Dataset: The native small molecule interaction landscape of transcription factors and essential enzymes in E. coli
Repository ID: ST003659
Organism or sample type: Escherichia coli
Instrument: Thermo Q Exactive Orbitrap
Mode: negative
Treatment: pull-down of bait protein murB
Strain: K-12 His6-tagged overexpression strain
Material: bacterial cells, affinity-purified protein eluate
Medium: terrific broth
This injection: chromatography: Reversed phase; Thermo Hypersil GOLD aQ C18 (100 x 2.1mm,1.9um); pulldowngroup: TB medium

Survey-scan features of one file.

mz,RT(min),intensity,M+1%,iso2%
632.792,1.13,2.4e6,10,-
362.891,1.13,2.3e6,-,-
738.756,1.13,2.3e6,11,-
256.926,1.13,2.2e6,-,-
559.813,1.13,2.1e6,26,-
166.956,1.13,1.7e6,-,-
758.752,1.13,1.6e6,16,23
771.742,1.13,1.6e6,35,-
791.738,1.13,1.5e6,20,-
480.852,1.13,1.5e6,-,-
844.720,1.13,1.3e6,-,-
877.706,1.13,1.2e6,32,-
908.705,1.13,1.2e6,19,-
1014.670,1.13,1.1e6,20,-
897.703,1.13,1.1e6,13,-
508.848,1.13,9.0e5,-,-
970.679,1.13,7.7e5,28,34
789.403,1.13,6.7e5,-,-
666.280,1.13,5.8e5,122,-
800.721,1.13,5.5e5,30,-
873.376,1.13,5.4e5,-,-
754.081,1.13,5.4e5,-,-
613.297,1.13,5.3e5,-,-
767.735,1.13,5.2e5,-,-
838.056,1.13,5.2e5,-,-
853.703,1.13,4.8e5,-,-
820.717,1.13,4.6e5,-,-
692.781,1.13,4.4e5,-,-
416.899,1.13,4.3e5,-,-
633.293,1.13,3.9e5,61,-
895.367,1.13,3.8e5,-,-
873.701,1.13,3.7e5,-,-
696.777,1.13,3.6e5,-,-
767.412,1.13,3.4e5,-,-
1120.630,1.13,3.3e5,-,-
906.685,1.13,3.3e5,37,-
739.256,1.13,3.2e5,76,-
1098.653,1.13,3.2e5,-,-
926.681,1.13,3.2e5,-,-
560.315,1.13,3.1e5,-,-
772.243,1.13,3.1e5,-,-
878.208,1.13,3.0e5,129,-
789.735,1.13,2.9e5,-,-
792.239,1.13,2.8e5,107,-
845.221,1.13,2.7e5,-,-
879.364,1.13,2.6e5,-,-
751.411,1.13,2.6e5,-,-
857.375,1.13,2.6e5,-,-
710.746,1.13,2.5e5,-,-
1032.645,1.13,2.5e5,-,-
950.005,1.13,2.4e5,-,-
1001.330,1.13,2.3e5,-,-
813.732,1.13,2.2e5,-,-
277.924,1.13,2.2e5,-,-
1162.610,1.13,2.2e5,-,-
790.073,1.13,2.1e5,-,-
381.879,1.13,2.1e5,-,-
825.059,1.13,2.0e5,110,-
463.840,1.13,1.9e5,-,-
628.828,1.13,1.9e5,-,-
822.053,1.13,1.8e5,-,-
914.685,1.13,1.8e5,-,-
931.190,1.13,1.8e5,-,-
1118.609,1.13,1.7e5,-,-
1085.304,1.13,1.7e5,149,-
803.068,1.13,1.7e5,-,-
963.338,1.13,1.7e5,-,-
811.733,1.13,1.6e5,-,-
695.258,1.13,1.6e5,130,-
567.829,1.13,1.5e5,-,-
728.751,1.13,1.4e5,-,-
834.715,1.13,1.4e5,-,-
400.867,1.15,1.9e7,5,1
228.931,1.15,1.6e7,3,2
334.896,1.15,1.6e7,4,2
162.959,1.15,1.5e7,-,-
268.924,1.15,9.2e6,3,-
612.796,1.15,8.3e6,11,-
440.860,1.15,6.7e6,4,3
367.881,1.15,6.1e6,5,-
294.903,1.15,5.7e6,4,-
546.824,1.15,4.9e6,8,-
506.831,1.15,4.8e6,6,-
347.885,1.15,4.7e6,5,-
122.966,1.15,4.7e6,-,-
188.938,1.15,4.0e6,-,-
402.883,1.15,1.7e6,-,-
312.914,1.15,1.6e6,-,-
140.977,1.15,1.5e6,-,-
468.855,1.15,1.3e6,-,-
202.952,1.15,1.2e6,-,-
579.809,1.15,1.1e6,-,-
453.849,1.15,1.1e6,-,-
144.974,1.15,1.1e6,-,-
641.775,1.15,1.0e6,22,-
230.947,1.15,9.9e5,-,-
670.755,1.15,8.1e5,-,-
694.757,1.15,8.0e5,26,-
661.771,1.15,7.4e5,-,-
988.646,1.15,6.9e5,-,-
588.793,1.15,6.9e5,26,-
401.369,1.15,6.7e5,-,-
429.846,1.15,6.5e5,24,-
484.850,1.15,5.7e5,-,-
608.789,1.15,5.7e5,-,-
526.828,1.15,5.6e5,-,-
314.899,1.15,5.4e5,-,-
719.262,1.15,5.1e5,26,-
714.753,1.15,5.1e5,-,-
348.387,1.15,4.7e5,54,-
323.882,1.15,4.1e5,-,-
860.701,1.15,4.0e5,-,-
630.784,1.15,4.0e5,-,-
966.664,1.15,3.1e5,-,-
959.666,1.15,2.7e5,-,-
354.892,1.15,2.7e5,-,-
675.768,1.15,2.3e5,-,-
580.310,1.15,2.0e5,-,-
408.883,1.15,2.0e5,-,-
575.803,1.15,2.0e5,-,-
246.942,1.15,2.0e5,-,-
1012.646,1.15,1.7e5,-,-
643.796,1.15,1.6e5,-,-
622.787,1.15,1.6e5,-,-
804.743,1.15,1.5e5,-,-
128.979,1.15,1.5e5,-,-
922.674,1.15,1.3e5,-,-
206.949,1.17,1.5e6,-,-
396.861,1.17,1.1e6,-,-
376.864,1.17,1.0e6,-,-
436.844,1.17,9.5e5,-,-
449.843,1.17,9.2e5,-,-
555.806,1.17,8.1e5,-,-
776.718,1.17,4.0e5,-,-
604.783,1.17,3.5e5,-,-
542.808,1.17,3.3e5,-,-
601.805,1.17,3.0e5,-,-
590.814,1.17,3.0e5,-,-
577.801,1.17,2.4e5,-,-
773.401,1.17,1.8e5,-,-
389.876,1.17,1.7e5,-,-
642.277,1.17,1.6e5,-,-
500.816,1.17,1.6e5,-,-
418.855,1.17,1.6e5,-,-
384.875,1.17,1.4e5,-,-
368.383,1.19,5.4e5,56,-
482.829,1.19,4.6e5,-,-
272.921,1.19,3.6e5,-,-
659.763,1.19,1.5e5,-,-
237.931,1.19,1.3e5,-,-
134.893,1.21,1.7e6,-,-
370.872,1.21,1.0e6,-,-
564.790,1.21,7.6e5,-,-
330.880,1.21,3.3e5,-,-
476.836,1.21,3.1e5,-,-
648.772,1.21,2.9e5,-,-
163.962,1.21,2.0e5,-,-
392.854,1.21,1.9e5,-,-
135.893,1.21,1.9e5,-,-
343.879,1.21,1.6e5,-,-
264.908,1.23,9.2e5,-,-
304.900,1.23,6.0e5,-,-
387.878,1.23,2.7e5,-,-
164.963,1.25,1.6e5,-,-
165.040,1.27,5.6e5,-,-
171.959,1.29,2.3e5,-,-
293.920,1.29,1.5e5,-,-
136.961,1.29,1.4e5,-,-
238.928,1.30,1.8e5,-,-
231.087,1.47,1.7e5,-,-
156.029,1.49,2.3e5,-,-
200.092,1.55,2.1e5,10,-
214.108,1.57,1.4e5,-,-
220.146,3.23,1.4e5,-,-
165.018,3.34,1.4e5,-,-
198.040,3.38,3.2e5,9,-
168.029,3.42,1.5e5,-,-
170.081,3.49,5.3e5,9,-
126.091,3.51,1.9e5,8,-
277.129,3.55,2.8e5,13,-
152.034,3.59,3.6e5,8,-
228.123,3.70,3.5e5,11,-
140.107,4.04,2.2e5,8,-
184.097,4.06,6.8e5,10,-
253.082,4.11,1.4e5,-,-
243.160,4.21,2.1e5,16,-
232.924,4.23,1.3e5,-,-
193.099,4.79,3.3e5,10,-
241.144,4.89,1.4e5,-,-
242.176,5.19,1.2e6,15,-
133.013,5.21,1.8e5,-,-
216.853,5.30,3.8e5,-,-
194.905,5.32,5.6e6,-,-
195.905,5.32,9.3e5,-,-
192.910,5.34,2.9e5,-,-
133.068,5.47,2.5e5,6,-
311.186,5.53,1.3e5,-,-
159.083,5.81,7.2e5,8,5
162.959,5.83,1.5e5,-,-
228.931,5.85,1.3e5,-,-
